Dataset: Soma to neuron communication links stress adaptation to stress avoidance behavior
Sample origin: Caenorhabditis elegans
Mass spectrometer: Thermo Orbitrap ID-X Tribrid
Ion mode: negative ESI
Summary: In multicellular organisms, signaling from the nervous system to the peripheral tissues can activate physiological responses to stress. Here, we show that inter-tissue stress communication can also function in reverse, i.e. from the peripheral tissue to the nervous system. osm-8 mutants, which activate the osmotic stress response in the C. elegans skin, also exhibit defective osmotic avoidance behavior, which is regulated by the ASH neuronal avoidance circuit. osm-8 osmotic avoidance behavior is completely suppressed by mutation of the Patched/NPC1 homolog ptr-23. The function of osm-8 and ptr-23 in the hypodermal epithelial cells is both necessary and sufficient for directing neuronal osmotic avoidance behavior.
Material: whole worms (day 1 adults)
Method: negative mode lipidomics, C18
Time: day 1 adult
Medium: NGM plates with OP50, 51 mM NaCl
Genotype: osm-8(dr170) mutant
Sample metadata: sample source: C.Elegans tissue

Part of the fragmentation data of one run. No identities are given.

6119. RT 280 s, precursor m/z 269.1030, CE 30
• 268.2370 → 12
• 269.1773 → 7
• 269.2124 → 22
• 269.2492 → 100

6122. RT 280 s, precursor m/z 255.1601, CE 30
• 255.1615 → 1
• 255.2010 → 4
• 255.2328 → 100
• 255.2867 → 1

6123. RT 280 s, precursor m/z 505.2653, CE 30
• 59.0136 → 68
• 92.6362 → 39
• 149.7004 → 53
• 215.4965 → 45
• 423.3837 → 100

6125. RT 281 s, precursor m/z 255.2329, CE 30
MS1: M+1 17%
• 255.1617 → 1
• 255.2012 → 4
• 255.2328 → 100
• 255.2868 → 1
• 255.3037 → 1

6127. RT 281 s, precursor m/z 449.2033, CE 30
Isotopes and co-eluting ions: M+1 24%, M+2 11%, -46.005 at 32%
• 84.8509 → 3
• 88.2239 → 3
• 91.0220 → 11
• 96.2929 → 3
• 128.2523 → 4
• 159.0845 → 100

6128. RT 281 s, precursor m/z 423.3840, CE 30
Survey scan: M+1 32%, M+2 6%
• 61.9884 → 3
• 121.0301 → 2
• 277.1756 → 2
• 423.3849 → 100

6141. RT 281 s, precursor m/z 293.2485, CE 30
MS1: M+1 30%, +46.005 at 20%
• 73.5647 → 6
• 293.2486 → 100

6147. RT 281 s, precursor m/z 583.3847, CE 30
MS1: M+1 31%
• 153.0575 → 98
• 219.3118 → 100

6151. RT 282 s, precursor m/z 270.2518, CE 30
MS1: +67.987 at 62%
• 52.7494 → 19
• 183.7885 → 14
• 265.4027 → 15
• 270.2525 → 100

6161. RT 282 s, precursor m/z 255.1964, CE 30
• 255.1613 → 1
• 255.2016 → 4
• 255.2328 → 100

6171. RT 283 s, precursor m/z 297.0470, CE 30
• 217.8073 → 67
• 297.0481 → 100

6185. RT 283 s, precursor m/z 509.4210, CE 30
• 55.6182 → 20
• 79.2695 → 18
• 90.5619 → 20
• 404.2530 → 18
• 418.6206 → 19
• 509.4217 → 100
